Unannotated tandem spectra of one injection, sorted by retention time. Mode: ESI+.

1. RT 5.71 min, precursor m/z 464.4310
Mz 51.039 Int 35
Mz 57.071 Int 103
Mz 74.097 Int 1000
Mz 158.926 Int 40
Mz 218.886 Int 43
Mz 238.299 Int 45
Mz 303.323 Int 137
Mz 396.761 Int 45

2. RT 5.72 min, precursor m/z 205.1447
Mz 58.391 Int 54
Mz 64.674 Int 55
Mz 74.097 Int 1000
Mz 77.261 Int 62
Mz 78.837 Int 67
Mz 113.964 Int 119
Mz 114.567 Int 57
Mz 132.055 Int 67

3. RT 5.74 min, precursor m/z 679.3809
Mz 74.097 Int 597
Mz 96.079 Int 75
Mz 132.055 Int 1000
Mz 134.052 Int 171
Mz 147.185 Int 35
Mz 183.162 Int 214
Mz 185.159 Int 62
Mz 205.144 Int 156
Mz 220.252 Int 55
Mz 220.277 Int 45
Mz 241.122 Int 129
Mz 243.118 Int 89
Mz 350.188 Int 112
Mz 352.183 Int 92

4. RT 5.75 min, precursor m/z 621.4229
Mz 74.097 Int 1000
Mz 147.186 Int 95
Mz 183.162 Int 509
Mz 185.159 Int 129

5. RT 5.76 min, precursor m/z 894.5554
Mz 74.097 Int 773
Mz 147.186 Int 148
Mz 183.162 Int 1000
Mz 185.159 Int 308
Mz 230.211 Int 33
Mz 292.227 Int 63
Mz 294.224 Int 38
Mz 303.307 Int 32
Mz 303.341 Int 52
Mz 401.294 Int 173
Mz 403.292 Int 207

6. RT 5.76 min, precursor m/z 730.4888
Mz 74.097 Int 1000
Mz 147.186 Int 152
Mz 183.162 Int 921
Mz 185.159 Int 182
Mz 292.227 Int 43

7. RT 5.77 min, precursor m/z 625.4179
Mz 74.097 Int 1000
Mz 147.186 Int 81
Mz 183.162 Int 245
Mz 185.159 Int 371
Mz 219.274 Int 77

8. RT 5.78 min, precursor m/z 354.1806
Mz 74.097 Int 1000
Mz 96.079 Int 174
Mz 132.055 Int 154
Mz 134.052 Int 471
Mz 159.951 Int 59
Mz 303.321 Int 106

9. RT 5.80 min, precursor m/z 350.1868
Mz 74.097 Int 1000
Mz 96.079 Int 159
Mz 132.055 Int 667

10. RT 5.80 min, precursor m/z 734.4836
Mz 74.097 Int 1000
Mz 147.186 Int 123
Mz 183.162 Int 472
Mz 184.165 Int 39
Mz 185.159 Int 460
Mz 218.110 Int 55
Mz 294.225 Int 33

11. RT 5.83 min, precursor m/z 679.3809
Mz 74.097 Int 616
Mz 96.079 Int 79
Mz 99.131 Int 31
Mz 132.055 Int 1000
Mz 134.052 Int 163
Mz 183.162 Int 214
Mz 185.159 Int 57
Mz 205.144 Int 170
Mz 220.245 Int 35
Mz 220.266 Int 104
Mz 241.120 Int 111
Mz 243.118 Int 72
Mz 350.186 Int 90
Mz 466.244 Int 33

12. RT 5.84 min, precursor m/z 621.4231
Mz 74.097 Int 1000
Mz 147.186 Int 102
Mz 183.162 Int 521
Mz 185.159 Int 134

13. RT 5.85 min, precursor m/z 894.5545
Mz 67.918 Int 58
Mz 74.097 Int 1000
Mz 133.146 Int 56
Mz 146.957 Int 63
Mz 147.186 Int 182
Mz 183.162 Int 810
Mz 185.159 Int 270
Mz 288.935 Int 69
Mz 292.230 Int 79
Mz 303.320 Int 106
Mz 401.293 Int 182
Mz 403.290 Int 220
Mz 589.275 Int 68
Mz 840.066 Int 58

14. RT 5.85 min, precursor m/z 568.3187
Mz 74.097 Int 870
Mz 96.079 Int 118
Mz 132.055 Int 1000
Mz 183.163 Int 83
Mz 205.145 Int 98
Mz 224.743 Int 76
Mz 238.949 Int 60
Mz 241.121 Int 71
Mz 356.133 Int 55
Mz 454.951 Int 49

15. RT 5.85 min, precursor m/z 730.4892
Mz 74.097 Int 1000
Mz 147.186 Int 122
Mz 183.162 Int 686
Mz 185.159 Int 136

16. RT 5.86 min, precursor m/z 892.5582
Mz 74.097 Int 732
Mz 101.056 Int 36
Mz 147.186 Int 137
Mz 182.219 Int 36
Mz 183.162 Int 1000
Mz 185.160 Int 172
Mz 217.785 Int 186
Mz 217.811 Int 68
Mz 292.228 Int 75
Mz 303.339 Int 49
Mz 320.058 Int 37
Mz 329.032 Int 40
Mz 401.294 Int 210
Mz 403.292 Int 196

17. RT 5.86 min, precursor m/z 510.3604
Mz 74.097 Int 1000
Mz 147.185 Int 55
Mz 183.162 Int 299

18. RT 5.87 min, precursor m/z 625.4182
Mz 74.097 Int 1000
Mz 147.186 Int 111
Mz 183.162 Int 296
Mz 185.159 Int 361
Mz 219.263 Int 68

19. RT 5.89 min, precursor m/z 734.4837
Mz 74.097 Int 1000
Mz 147.186 Int 137
Mz 183.162 Int 465
Mz 185.159 Int 443
Mz 294.226 Int 49

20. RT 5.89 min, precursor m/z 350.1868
Mz 74.097 Int 1000
Mz 96.079 Int 142
Mz 132.055 Int 749
Mz 217.907 Int 148
Mz 303.320 Int 36

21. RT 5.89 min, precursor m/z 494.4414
Mz 57.071 Int 112
Mz 74.097 Int 1000
Mz 209.223 Int 40
Mz 303.335 Int 60
Mz 403.323 Int 37

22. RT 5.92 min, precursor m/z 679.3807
Mz 74.097 Int 500
Mz 96.079 Int 83
Mz 132.055 Int 1000
Mz 134.052 Int 188
Mz 183.163 Int 179
Mz 205.143 Int 124
Mz 241.121 Int 100
Mz 303.334 Int 60
Mz 338.190 Int 54
Mz 350.186 Int 76
Mz 352.181 Int 72
Mz 385.762 Int 51
Mz 655.477 Int 59
Mz 673.005 Int 60

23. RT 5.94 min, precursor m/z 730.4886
Mz 74.097 Int 1000
Mz 147.186 Int 132
Mz 183.163 Int 736
Mz 185.159 Int 161
Mz 220.800 Int 35
Mz 292.228 Int 37
Mz 403.292 Int 31

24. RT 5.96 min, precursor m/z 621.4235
Mz 74.097 Int 1000
Mz 147.186 Int 99
Mz 183.162 Int 518
Mz 185.159 Int 143
Mz 224.020 Int 46
Mz 303.330 Int 30

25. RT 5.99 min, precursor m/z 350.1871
Mz 74.097 Int 1000
Mz 96.079 Int 158
Mz 132.055 Int 668
Mz 145.877 Int 43

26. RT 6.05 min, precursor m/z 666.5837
Mz 57.071 Int 91
Mz 63.056 Int 49
Mz 74.097 Int 1000
Mz 217.778 Int 377
Mz 303.317 Int 100

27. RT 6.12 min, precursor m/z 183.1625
Mz 57.071 Int 84
Mz 74.097 Int 1000
Mz 113.964 Int 157
Mz 131.975 Int 84
Mz 159.969 Int 38

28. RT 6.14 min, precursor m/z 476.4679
Mz 57.071 Int 108
Mz 74.097 Int 1000
Mz 219.880 Int 49
Mz 219.901 Int 183
Mz 273.974 Int 56
Mz 408.460 Int 44

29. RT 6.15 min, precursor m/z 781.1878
Mz 57.034 Int 60
Mz 59.050 Int 197
Mz 74.097 Int 28
Mz 90.977 Int 35
Mz 99.081 Int 25
Mz 129.988 Int 66
Mz 195.179 Int 28
Mz 212.961 Int 26
Mz 218.146 Int 143
Mz 265.965 Int 30
Mz 303.337 Int 47
Mz 516.084 Int 26
Mz 730.792 Int 26
Mz 781.188 Int 1000

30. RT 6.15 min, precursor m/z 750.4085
Mz 59.050 Int 99
Mz 74.097 Int 83
Mz 80.948 Int 59
Mz 90.977 Int 56
Mz 158.964 Int 47
Mz 216.923 Int 124
Mz 226.951 Int 42
Mz 333.065 Int 33
Mz 471.152 Int 31
Mz 653.316 Int 37
Mz 693.349 Int 219
Mz 709.380 Int 1000
Mz 709.524 Int 45
Mz 750.399 Int 71

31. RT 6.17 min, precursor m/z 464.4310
Mz 57.071 Int 71
Mz 74.097 Int 1000
Mz 303.323 Int 81
Mz 405.216 Int 44

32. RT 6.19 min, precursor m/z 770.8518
Mz 90.977 Int 611
Mz 124.908 Int 54
Mz 129.988 Int 133
Mz 132.956 Int 62
Mz 158.964 Int 475
Mz 184.057 Int 55
Mz 226.952 Int 1000
Mz 267.859 Int 57
Mz 303.329 Int 79

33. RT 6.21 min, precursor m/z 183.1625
Mz 56.943 Int 39
Mz 57.070 Int 102
Mz 70.066 Int 35
Mz 72.938 Int 77
Mz 74.097 Int 1000
Mz 90.948 Int 35
Mz 113.964 Int 339
Mz 131.974 Int 161
Mz 154.991 Int 33
Mz 159.969 Int 64

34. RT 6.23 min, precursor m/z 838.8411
Mz 59.050 Int 89
Mz 74.097 Int 61
Mz 90.977 Int 365
Mz 129.988 Int 87
Mz 158.964 Int 537
Mz 226.951 Int 1000
Mz 265.961 Int 64
Mz 303.322 Int 102
Mz 303.357 Int 59
Mz 362.925 Int 170
Mz 379.168 Int 61
Mz 665.286 Int 60

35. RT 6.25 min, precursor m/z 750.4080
Mz 59.050 Int 93
Mz 74.097 Int 121
Mz 80.948 Int 122
Mz 90.977 Int 68
Mz 158.965 Int 69
Mz 216.922 Int 182
Mz 226.951 Int 85
Mz 303.342 Int 64
Mz 331.146 Int 53
Mz 333.070 Int 44
Mz 693.352 Int 238
Mz 709.251 Int 60
Mz 709.381 Int 1000
Mz 750.402 Int 84

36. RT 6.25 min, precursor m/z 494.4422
Mz 57.071 Int 130
Mz 74.097 Int 1000
Mz 94.125 Int 50
Mz 164.962 Int 46
Mz 303.318 Int 65
Mz 445.883 Int 55

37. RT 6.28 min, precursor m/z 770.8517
Mz 59.050 Int 40
Mz 90.977 Int 630
Mz 129.987 Int 104
Mz 158.964 Int 598
Mz 226.951 Int 1000
Mz 231.262 Int 54
Mz 265.962 Int 50
Mz 294.938 Int 58
Mz 362.924 Int 72
Mz 632.440 Int 36
Mz 714.134 Int 44

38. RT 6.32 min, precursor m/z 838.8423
Mz 58.919 Int 35
Mz 59.050 Int 48
Mz 87.045 Int 39
Mz 90.977 Int 499
Mz 115.954 Int 36
Mz 129.988 Int 93
Mz 158.964 Int 477
Mz 226.952 Int 1000
Mz 265.963 Int 50
Mz 294.938 Int 41
Mz 362.927 Int 147
Mz 394.093 Int 41
Mz 453.914 Int 41
Mz 702.265 Int 44

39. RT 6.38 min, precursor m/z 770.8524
Mz 59.050 Int 32
Mz 74.097 Int 51
Mz 90.977 Int 546
Mz 129.988 Int 39
Mz 158.964 Int 545
Mz 226.952 Int 1000
Mz 226.977 Int 62
Mz 294.939 Int 35
Mz 362.926 Int 94

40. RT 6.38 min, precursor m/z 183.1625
Mz 57.071 Int 74
Mz 70.066 Int 50
Mz 74.097 Int 1000
Mz 113.964 Int 182
Mz 131.974 Int 113
Mz 159.969 Int 53

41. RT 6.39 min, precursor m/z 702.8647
Mz 89.060 Int 41
Mz 90.977 Int 756
Mz 129.988 Int 67
Mz 158.964 Int 754
Mz 226.952 Int 1000
Mz 226.977 Int 51
Mz 303.325 Int 49
Mz 362.926 Int 63

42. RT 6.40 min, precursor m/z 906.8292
Mz 90.977 Int 375
Mz 129.988 Int 112
Mz 158.964 Int 457
Mz 226.952 Int 1000
Mz 362.927 Int 208
Mz 430.914 Int 68
Mz 520.394 Int 46
Mz 773.464 Int 41

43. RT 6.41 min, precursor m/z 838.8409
Mz 59.050 Int 66
Mz 74.980 Int 35
Mz 84.888 Int 36
Mz 90.977 Int 523
Mz 129.988 Int 43
Mz 158.964 Int 466
Mz 226.952 Int 1000
Mz 303.310 Int 72
Mz 303.347 Int 55
Mz 362.928 Int 176
Mz 430.909 Int 56
Mz 435.806 Int 40

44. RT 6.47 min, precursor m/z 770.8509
Mz 59.050 Int 43
Mz 74.097 Int 41
Mz 90.977 Int 532
Mz 129.988 Int 46
Mz 158.964 Int 539
Mz 226.952 Int 1000
Mz 265.964 Int 39
Mz 294.941 Int 34
Mz 362.926 Int 80

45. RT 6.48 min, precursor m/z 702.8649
Mz 89.060 Int 41
Mz 90.977 Int 702
Mz 129.988 Int 46
Mz 158.964 Int 600
Mz 224.240 Int 33
Mz 226.952 Int 1000
Mz 294.939 Int 30
Mz 362.926 Int 63

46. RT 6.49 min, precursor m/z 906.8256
Mz 67.047 Int 39
Mz 90.866 Int 44
Mz 90.977 Int 504
Mz 120.104 Int 40
Mz 158.964 Int 571
Mz 226.927 Int 81
Mz 226.952 Int 1000
Mz 294.942 Int 49
Mz 303.316 Int 89
Mz 362.927 Int 219
Mz 430.916 Int 64

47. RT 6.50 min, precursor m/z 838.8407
Mz 59.050 Int 51
Mz 90.977 Int 471
Mz 129.987 Int 39
Mz 158.964 Int 491
Mz 216.922 Int 35
Mz 226.952 Int 1000
Mz 265.961 Int 32
Mz 294.938 Int 47
Mz 303.318 Int 46
Mz 362.926 Int 148
Mz 430.913 Int 57

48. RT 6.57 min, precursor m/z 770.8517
Mz 59.050 Int 39
Mz 90.977 Int 604
Mz 129.988 Int 51
Mz 158.964 Int 590
Mz 226.952 Int 1000
Mz 226.977 Int 44
Mz 294.939 Int 33
Mz 303.340 Int 97
Mz 362.927 Int 99

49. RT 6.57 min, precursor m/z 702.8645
Mz 89.060 Int 33
Mz 90.977 Int 652
Mz 158.964 Int 542
Mz 226.952 Int 1000
Mz 303.332 Int 44
Mz 362.927 Int 41

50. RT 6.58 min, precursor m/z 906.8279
Mz 69.018 Int 33
Mz 90.977 Int 459
Mz 97.040 Int 32
Mz 129.987 Int 41
Mz 147.906 Int 35
Mz 155.816 Int 40
Mz 158.964 Int 489
Mz 226.927 Int 57
Mz 226.952 Int 1000
Mz 294.939 Int 54
Mz 362.926 Int 171
Mz 430.911 Int 47
Mz 748.702 Int 33
Mz 882.389 Int 42

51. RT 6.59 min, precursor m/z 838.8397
Mz 59.050 Int 69
Mz 90.977 Int 449
Mz 158.964 Int 499
Mz 226.952 Int 1000
Mz 294.938 Int 63
Mz 303.324 Int 70
Mz 362.926 Int 139
Mz 430.912 Int 34

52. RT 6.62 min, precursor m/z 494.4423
Mz 57.071 Int 105
Mz 62.043 Int 53
Mz 74.097 Int 1000
Mz 137.972 Int 53
Mz 249.022 Int 50
Mz 291.145 Int 52
Mz 303.326 Int 77
Mz 320.230 Int 56

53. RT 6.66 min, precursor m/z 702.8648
Mz 90.977 Int 680
Mz 129.988 Int 37
Mz 158.964 Int 646
Mz 226.952 Int 1000
Mz 294.940 Int 37
Mz 303.330 Int 75
Mz 362.926 Int 51

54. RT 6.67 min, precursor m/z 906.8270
Mz 90.977 Int 379
Mz 129.988 Int 44
Mz 158.964 Int 481
Mz 226.952 Int 1000
Mz 265.964 Int 30
Mz 294.940 Int 35
Mz 362.926 Int 212
Mz 430.914 Int 52

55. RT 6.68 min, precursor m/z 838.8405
Mz 59.050 Int 32
Mz 90.977 Int 534
Mz 129.987 Int 53
Mz 158.964 Int 587
Mz 224.015 Int 32
Mz 226.952 Int 1000
Mz 226.977 Int 47
Mz 294.939 Int 44
Mz 362.926 Int 171
Mz 430.912 Int 39

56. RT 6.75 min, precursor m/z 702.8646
Mz 90.977 Int 720
Mz 129.988 Int 32
Mz 158.964 Int 628
Mz 226.952 Int 1000
Mz 294.940 Int 37
Mz 303.321 Int 68
Mz 362.928 Int 61

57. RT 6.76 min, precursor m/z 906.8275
Mz 90.977 Int 438
Mz 129.987 Int 38
Mz 158.964 Int 469
Mz 226.951 Int 1000
Mz 294.939 Int 51
Mz 362.926 Int 223
Mz 430.914 Int 90

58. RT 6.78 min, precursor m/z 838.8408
Mz 90.977 Int 489
Mz 129.987 Int 31
Mz 158.964 Int 472
Mz 224.019 Int 38
Mz 226.952 Int 1000
Mz 226.977 Int 41
Mz 294.940 Int 86
Mz 362.926 Int 174
Mz 430.915 Int 61

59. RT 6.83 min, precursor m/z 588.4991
Mz 57.071 Int 104
Mz 74.097 Int 1000
Mz 89.918 Int 31
Mz 90.977 Int 39
Mz 217.261 Int 166

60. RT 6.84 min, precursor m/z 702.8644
Mz 90.977 Int 696
Mz 158.964 Int 628
Mz 226.951 Int 1000
Mz 303.317 Int 48
Mz 362.927 Int 51

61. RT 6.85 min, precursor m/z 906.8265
Mz 90.977 Int 441
Mz 129.987 Int 40
Mz 158.964 Int 461
Mz 226.951 Int 1000
Mz 294.938 Int 71
Mz 303.322 Int 33
Mz 362.926 Int 226
Mz 430.910 Int 80

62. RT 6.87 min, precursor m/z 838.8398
Mz 90.977 Int 448
Mz 129.988 Int 47
Mz 158.964 Int 450
Mz 226.952 Int 1000
Mz 294.939 Int 71
Mz 362.926 Int 175
Mz 430.915 Int 53

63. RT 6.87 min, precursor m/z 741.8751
Mz 59.050 Int 105
Mz 62.982 Int 87
Mz 90.977 Int 679
Mz 129.988 Int 1000
Mz 158.964 Int 481
Mz 186.026 Int 59
Mz 197.975 Int 238
Mz 226.951 Int 715
Mz 265.962 Int 812
Mz 303.322 Int 66

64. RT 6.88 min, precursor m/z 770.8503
Mz 59.050 Int 52
Mz 90.977 Int 663
Mz 129.988 Int 30
Mz 158.964 Int 679
Mz 226.952 Int 1000
Mz 294.939 Int 52
Mz 303.318 Int 67
Mz 362.926 Int 101

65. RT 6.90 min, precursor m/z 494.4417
Mz 57.054 Int 59
Mz 57.071 Int 102
Mz 74.097 Int 1000
Mz 444.100 Int 65

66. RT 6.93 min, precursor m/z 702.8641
Mz 90.977 Int 668
Mz 158.964 Int 637
Mz 226.952 Int 1000
Mz 303.326 Int 57
Mz 362.925 Int 49

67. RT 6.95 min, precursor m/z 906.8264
Mz 90.977 Int 489
Mz 158.964 Int 494
Mz 226.951 Int 1000
Mz 226.977 Int 40
Mz 294.939 Int 77
Mz 303.328 Int 44
Mz 362.927 Int 194
Mz 430.914 Int 89

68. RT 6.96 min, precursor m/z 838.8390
Mz 90.977 Int 465
Mz 158.964 Int 468
Mz 226.952 Int 1000
Mz 294.938 Int 48
Mz 362.927 Int 190
Mz 430.916 Int 69

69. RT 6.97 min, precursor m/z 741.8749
Mz 59.050 Int 149
Mz 62.982 Int 93
Mz 90.977 Int 632
Mz 96.048 Int 60
Mz 129.988 Int 1000
Mz 143.917 Int 59
Mz 158.964 Int 541
Mz 197.975 Int 260
Mz 226.952 Int 809
Mz 265.963 Int 951
Mz 536.946 Int 66

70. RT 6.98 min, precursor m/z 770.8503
Mz 59.050 Int 39
Mz 90.977 Int 580
Mz 158.964 Int 543
Mz 226.952 Int 1000
Mz 294.938 Int 35
Mz 362.925 Int 101

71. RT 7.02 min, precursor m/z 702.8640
Mz 90.977 Int 751
Mz 158.964 Int 625
Mz 219.273 Int 37
Mz 226.952 Int 1000
Mz 294.939 Int 34
Mz 362.926 Int 42

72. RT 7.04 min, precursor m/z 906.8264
Mz 90.977 Int 445
Mz 158.964 Int 486
Mz 218.276 Int 75
Mz 226.952 Int 1000
Mz 294.939 Int 46
Mz 362.927 Int 193
Mz 430.913 Int 100

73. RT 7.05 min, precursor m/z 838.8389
Mz 90.977 Int 480
Mz 158.964 Int 476
Mz 226.952 Int 1000
Mz 294.938 Int 41
Mz 303.325 Int 37
Mz 362.927 Int 157
Mz 430.913 Int 62

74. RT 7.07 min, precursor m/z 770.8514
Mz 90.977 Int 605
Mz 158.964 Int 582
Mz 226.952 Int 1000
Mz 294.939 Int 35
Mz 303.320 Int 53
Mz 362.927 Int 89

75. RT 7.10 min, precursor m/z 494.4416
Mz 57.071 Int 88
Mz 61.051 Int 54
Mz 74.097 Int 1000
Mz 261.287 Int 68
Mz 274.173 Int 58
Mz 303.309 Int 117
Mz 303.344 Int 148

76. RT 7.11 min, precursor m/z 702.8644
Mz 90.977 Int 654
Mz 158.964 Int 573
Mz 226.952 Int 1000
Mz 362.927 Int 45

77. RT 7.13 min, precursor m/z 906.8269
Mz 90.977 Int 408
Mz 129.987 Int 34
Mz 158.964 Int 450
Mz 226.952 Int 1000
Mz 294.938 Int 43
Mz 303.319 Int 33
Mz 362.928 Int 210
Mz 430.913 Int 82

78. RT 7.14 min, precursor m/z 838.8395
Mz 90.977 Int 470
Mz 158.964 Int 529
Mz 218.150 Int 75
Mz 226.952 Int 1000
Mz 294.939 Int 48
Mz 362.927 Int 162
Mz 430.913 Int 52

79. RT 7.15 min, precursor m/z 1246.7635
Mz 90.977 Int 205
Mz 129.987 Int 57
Mz 158.964 Int 351
Mz 224.738 Int 57
Mz 226.951 Int 1000
Mz 240.810 Int 32
Mz 251.778 Int 30
Mz 265.962 Int 43
Mz 294.937 Int 50
Mz 362.927 Int 318
Mz 430.912 Int 335
Mz 498.901 Int 104
Mz 545.200 Int 47
Mz 566.886 Int 71

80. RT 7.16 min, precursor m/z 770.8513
Mz 90.977 Int 547
Mz 158.964 Int 530
Mz 226.952 Int 1000
Mz 294.939 Int 38
Mz 362.926 Int 100

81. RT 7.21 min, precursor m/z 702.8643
Mz 90.977 Int 657
Mz 158.964 Int 592
Mz 226.952 Int 1000
Mz 362.928 Int 48

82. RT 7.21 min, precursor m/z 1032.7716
Mz 80.948 Int 170
Mz 90.977 Int 358
Mz 158.964 Int 511
Mz 169.028 Int 56
Mz 216.922 Int 579
Mz 226.952 Int 1000
Mz 303.312 Int 124
Mz 303.353 Int 118
Mz 352.899 Int 306
Mz 362.926 Int 130
Mz 420.886 Int 359
Mz 430.912 Int 82
Mz 575.595 Int 55
Mz 694.323 Int 56

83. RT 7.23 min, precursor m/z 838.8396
Mz 90.977 Int 483
Mz 158.964 Int 486
Mz 226.952 Int 1000
Mz 294.939 Int 61
Mz 362.927 Int 182
Mz 430.912 Int 47

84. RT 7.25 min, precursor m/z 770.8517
Mz 90.977 Int 621
Mz 158.964 Int 590
Mz 226.952 Int 1000
Mz 294.939 Int 41
Mz 362.927 Int 84

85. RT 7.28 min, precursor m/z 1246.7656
Mz 90.977 Int 214
Mz 158.964 Int 322
Mz 226.952 Int 1000
Mz 294.939 Int 38
Mz 362.927 Int 265
Mz 430.914 Int 328
Mz 498.902 Int 89
Mz 566.886 Int 62

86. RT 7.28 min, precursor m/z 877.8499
Mz 90.977 Int 497
Mz 129.988 Int 614
Mz 149.909 Int 66
Mz 158.964 Int 460
Mz 197.975 Int 231
Mz 226.952 Int 946
Mz 265.119 Int 55
Mz 265.963 Int 1000
Mz 333.948 Int 72
Mz 362.927 Int 125
Mz 401.937 Int 100

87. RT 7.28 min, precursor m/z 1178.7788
Mz 90.977 Int 216
Mz 158.964 Int 341
Mz 226.952 Int 1000
Mz 294.938 Int 54
Mz 303.337 Int 34
Mz 362.926 Int 265
Mz 430.914 Int 239
Mz 498.901 Int 55

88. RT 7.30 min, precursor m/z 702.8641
Mz 90.977 Int 683
Mz 158.964 Int 585
Mz 226.952 Int 1000
Mz 362.926 Int 58

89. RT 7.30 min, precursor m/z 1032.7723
Mz 76.033 Int 60
Mz 80.948 Int 214
Mz 90.977 Int 434
Mz 129.987 Int 67
Mz 158.964 Int 479
Mz 216.923 Int 578
Mz 224.180 Int 102
Mz 226.952 Int 1000
Mz 294.940 Int 82
Mz 352.897 Int 333
Mz 362.925 Int 110
Mz 420.886 Int 281
Mz 430.917 Int 77
Mz 488.872 Int 85

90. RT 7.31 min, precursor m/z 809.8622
Mz 62.982 Int 110
Mz 90.977 Int 675
Mz 129.988 Int 766
Mz 158.964 Int 487
Mz 197.975 Int 278
Mz 226.952 Int 733
Mz 265.963 Int 1000
Mz 401.941 Int 83
Mz 461.303 Int 59

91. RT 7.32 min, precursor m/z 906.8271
Mz 90.977 Int 465
Mz 158.964 Int 467
Mz 226.952 Int 1000
Mz 294.938 Int 50
Mz 362.927 Int 227
Mz 430.915 Int 82

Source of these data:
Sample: run type: blank
Title: ChemProp2-Xenobiotic Metabolism
